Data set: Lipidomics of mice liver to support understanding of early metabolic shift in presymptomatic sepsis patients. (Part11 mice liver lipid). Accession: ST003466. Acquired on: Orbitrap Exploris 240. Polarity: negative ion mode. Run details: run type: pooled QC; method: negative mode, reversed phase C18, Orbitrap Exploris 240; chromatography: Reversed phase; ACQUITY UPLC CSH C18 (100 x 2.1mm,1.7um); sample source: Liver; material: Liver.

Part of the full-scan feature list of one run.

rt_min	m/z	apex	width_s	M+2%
13.89	680.575	1.8e6	4	-
13.91	664.588	1.7e6	4	-
13.92	743.139	2.8e7	3	58
13.92	965.195	1.9e7	4	85
13.92	875.145	5.4e6	4	80
13.92	1315.295	3.4e6	4	-
13.92	1262.287	2.0e6	3	-
13.93	1247.309	1.8e8	4	-
13.93	223.028	5.6e7	4	-
13.93	313.078	4.2e7	4	14
13.93	239.060	3.9e7	4	-
13.93	1239.279	2.2e7	4	54
13.93	1055.245	1.8e7	4	92
13.93	1237.280	1.3e7	4	-
13.93	202.079	1.2e7	3	-
13.93	297.047	1.1e7	4	-
13.93	224.027	7.6e6	4	-
13.93	1264.298	6.9e6	4	103
13.93	225.025	5.7e6	4	-
13.93	1317.282	5.3e6	5	102
13.93	387.097	4.9e6	4	20
13.93	240.059	4.6e6	4	-
13.93	241.056	3.7e6	4	-
13.93	203.087	3.4e6	3	-
13.93	1099.200	3.2e6	5	33
13.93	298.047	2.5e6	4	-
13.93	951.234	1.9e6	4	-
13.93	952.234	1.9e6	3	48
13.93	1273.305	1.8e6	4	95
13.93	299.044	1.8e6	4	-
13.94	1115.212	3.2e7	5	101
13.94	1025.162	1.5e7	4	96
13.94	567.088	7.8e6	4	40
13.94	1097.201	2.8e6	4	-
13.94	845.675	2.4e6	5	25
13.94	521.082	1.9e6	4	-
13.95	1203.173	1.9e6	6	-
13.95	1321.272	1.9e6	6	37
13.99	1278.102	2.9e6	5	77
13.99	1248.218	2.7e6	4	-
